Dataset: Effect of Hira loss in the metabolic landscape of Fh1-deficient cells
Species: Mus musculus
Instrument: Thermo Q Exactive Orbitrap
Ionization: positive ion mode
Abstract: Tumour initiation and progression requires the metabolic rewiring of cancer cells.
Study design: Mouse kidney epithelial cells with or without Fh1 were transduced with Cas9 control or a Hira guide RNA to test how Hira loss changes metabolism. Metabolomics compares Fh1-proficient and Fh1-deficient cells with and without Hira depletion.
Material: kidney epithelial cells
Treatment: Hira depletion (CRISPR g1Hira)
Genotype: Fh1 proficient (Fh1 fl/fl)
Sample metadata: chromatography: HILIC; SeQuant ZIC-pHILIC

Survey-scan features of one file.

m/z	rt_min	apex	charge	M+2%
136.087	10.69	3.5e5	-	-
236.072	10.69	3.5e5	-	-
187.126	10.69	3.0e5	-	-
142.086	10.69	3.0e5	-	-
246.133	10.69	3.0e5	-	-
246.116	10.69	2.9e5	-	-
112.076	10.69	2.8e5	-	-
96.064	10.69	2.8e5	-	-
132.065	10.69	2.8e5	-	-
576.193	10.69	2.7e5	-	-
138.066	10.69	2.7e5	-	-
247.047	10.69	2.5e5	-	-
263.087	10.71	2.4e6	-	-
298.096	10.71	1.0e6	-	-
343.123	10.71	5.7e5	-	-
113.090	10.71	4.9e5	-	-
346.031	10.71	4.8e5	-	-
325.112	10.71	3.2e5	-	-
226.107	10.71	2.9e5	-	-
244.118	10.71	2.9e5	-	-
145.133	10.71	2.5e5	-	-
144.066	10.73	7.6e5	-	-
171.149	10.73	5.0e5	-	-
433.204	10.73	4.2e5	-	-
109.076	10.73	3.7e5	-	-
125.107	10.73	3.4e5	-	-
127.087	10.73	2.9e5	-	-
340.028	10.74	1.4e6	-	-
513.138	10.74	6.2e5	-	-
84.064	10.74	3.8e5	-	-
151.096	10.74	3.7e5	-	-
162.076	10.76	2.8e6	-	-
79.021	10.76	2.5e6	-	-
344.227	10.76	4.4e5	-	-
169.097	10.76	2.5e5	-	-
473.138	10.78	2.4e6	1	-
98.983	10.78	1.7e6	-	-
184.043	10.78	1.4e6	-	-
74.024	10.78	7.0e5	-	-
178.122	10.78	5.0e5	-	-
116.034	10.80	1.7e6	-	-
264.047	10.80	1.7e6	-	-
84.044	10.80	7.7e5	-	-
80.973	10.80	3.5e5	-	-
71.072	10.80	3.0e5	-	-
193.143	10.82	8.9e5	-	-
86.095	10.82	4.8e5	-	-
184.094	10.84	1.5e6	-	-
184.006	10.84	1.0e6	-	-
98.789	10.84	2.5e5	-	-
275.052	10.86	1.2e6	-	-
184.102	10.86	1.0e6	-	-
98.983	10.88	2.8e6	-	-
638.192	10.88	1.0e6	-	-
630.412	10.88	7.2e5	-	-
339.108	10.90	1.1e6	-	-
397.167	10.90	8.8e5	-	-
71.072	10.90	7.0e5	-	-
366.023	10.92	3.9e5	-	-
156.042	10.94	1.6e6	-	-
263.049	10.94	1.6e6	-	-
86.096	10.94	1.4e6	-	-
91.783	10.94	1.3e6	-	-
166.026	10.94	1.0e6	-	-
242.077	10.96	1.2e6	-	-
184.092	10.98	1.6e6	-	-
86.095	10.98	8.8e5	-	-
448.177	10.98	7.7e5	-	-
184.057	10.99	2.7e6	-	-
551.208	10.99	1.2e6	-	-
122.071	11.01	2.0e6	-	-
184.046	11.01	1.9e6	-	-
264.054	11.01	9.0e5	-	-
100.112	11.01	3.6e5	-	-
80.973	11.03	9.1e5	-	-
330.072	11.03	6.9e5	-	-
296.590	11.03	3.5e5	-	-
456.200	11.05	1.2e6	-	-
184.132	11.05	6.4e5	-	-
768.121	11.05	3.5e5	-	-
184.101	11.07	1.8e6	-	-
140.011	11.07	8.8e5	-	-
242.126	11.07	7.6e5	-	-
184.028	11.07	6.5e5	-	-
184.119	11.07	6.4e5	-	-
82.053	11.07	3.7e5	-	-
98.984	11.09	2.6e6	-	-
606.248	11.09	1.6e6	-	-
389.120	11.09	1.4e6	-	-
184.050	11.09	1.0e6	-	-
417.142	11.11	1.4e6	-	-
192.033	11.11	8.8e5	-	-
71.072	11.11	6.5e5	-	-
132.102	11.11	6.4e5	-	-
90.091	11.13	1.8e6	-	-
354.178	11.13	3.4e5	-	-
205.081	11.15	1.9e6	-	-
582.209	11.15	1.3e6	1	-
425.044	11.15	6.0e5	-	-
628.229	11.15	2.8e5	-	-
377.150	11.17	1.1e6	-	-
513.139	11.17	6.1e5	-	-
353.123	11.17	2.8e5	-	-
271.103	11.19	6.8e5	-	-
414.163	11.21	8.7e5	-	-
489.114	11.23	6.7e5	-	-
141.066	11.23	5.7e5	-	-
402.143	11.23	4.8e5	-	-
531.136	11.24	1.3e6	-	-
173.021	11.24	1.2e6	-	-
610.231	11.24	1.1e6	-	-
276.118	11.24	9.6e5	-	-
184.105	11.24	5.3e5	-	-
262.151	11.24	4.8e5	-	-
114.066	11.24	4.5e5	-	-
442.185	11.26	2.1e6	-	-
166.086	11.26	5.6e5	-	-
157.080	11.26	3.5e5	-	-
348.070	11.28	2.0e6	1	-
98.984	11.28	1.4e6	-	-
111.117	11.28	7.1e5	-	-
279.686	11.28	6.4e5	-	-
178.122	11.28	5.2e5	-	-
144.048	11.30	2.4e6	-	-
270.148	11.30	2.3e6	-	-
86.096	11.30	1.1e6	-	-
611.233	11.30	5.5e5	-	-
80.973	11.30	4.8e5	-	-
246.079	11.30	4.1e5	-	-
284.032	11.30	3.9e5	-	-
236.073	11.32	5.2e5	-	-
110.071	11.32	4.7e5	-	-
136.087	11.32	2.8e5	-	-
406.202	11.32	2.6e5	-	-
332.185	11.34	3.9e5	-	-
559.157	11.36	1.9e6	1	-
445.164	11.36	1.4e6	-	-
207.124	11.36	8.0e5	-	-
330.072	11.36	7.8e5	-	-
323.174	11.36	7.3e5	-	-
298.096	11.36	6.6e5	-	-
266.109	11.36	6.6e5	-	-
140.082	11.36	5.4e5	-	-
141.113	11.36	4.2e5	-	-
476.199	11.38	1.8e6	1	-
241.031	11.40	7.1e5	-	-
139.098	11.40	6.7e5	-	-
536.165	11.40	5.1e5	-	-
163.098	11.40	4.7e5	-	-
168.113	11.40	4.5e5	-	-
126.102	11.40	4.1e5	-	-
171.076	11.40	4.0e5	-	-
167.101	11.40	3.9e5	-	-
135.101	11.40	3.5e5	-	-
268.110	11.40	3.4e5	-	-
127.086	11.42	3.3e5	-	-
520.181	11.44	8.0e5	-	-
474.140	11.44	3.8e5	-	-
276.118	11.46	1.2e6	-	-
587.248	11.46	5.0e5	-	-
235.092	11.46	4.0e5	-	-
198.123	11.46	3.2e5	-	-
288.225	11.46	3.1e5	-	-
212.078	11.48	6.5e5	-	-
165.113	11.48	6.5e5	-	-
422.183	11.48	3.8e5	-	-
290.020	11.50	1.3e6	-	-
625.114	11.51	2.0e6	1	-
423.078	11.51	1.4e6	-	-
422.035	11.51	9.0e5	-	-
405.009	11.51	6.2e5	-	-
234.025	11.51	5.2e5	-	-
196.080	11.51	4.6e5	-	-
151.096	11.51	4.0e5	-	-
170.057	11.51	4.0e5	-	-
195.016	11.51	3.4e5	-	-
630.070	11.51	3.3e5	-	-
168.065	11.51	3.2e5	-	-
88.076	11.53	2.7e6	-	-
118.086	11.53	1.5e6	-	-
90.055	11.53	1.4e6	-	-
86.060	11.53	1.1e6	-	-
74.060	11.53	1.1e6	-	-
114.066	11.53	1.0e6	-	-
207.159	11.53	8.4e5	-	-
213.040	11.53	8.2e5	-	-
82.053	11.53	7.9e5	-	-
132.102	11.53	7.7e5	-	-
92.071	11.53	6.4e5	-	-
184.089	11.53	5.9e5	-	-
86.096	11.53	5.8e5	-	-
146.081	11.53	5.6e5	-	-
455.075	11.53	5.1e5	-	-
519.127	11.53	4.6e5	-	-
232.140	11.53	4.5e5	-	-
102.055	11.53	4.4e5	-	-
168.069	11.53	4.4e5	-	-
97.040	11.53	4.2e5	-	-
148.080	11.53	4.1e5	-	-
96.064	11.53	4.1e5	-	-
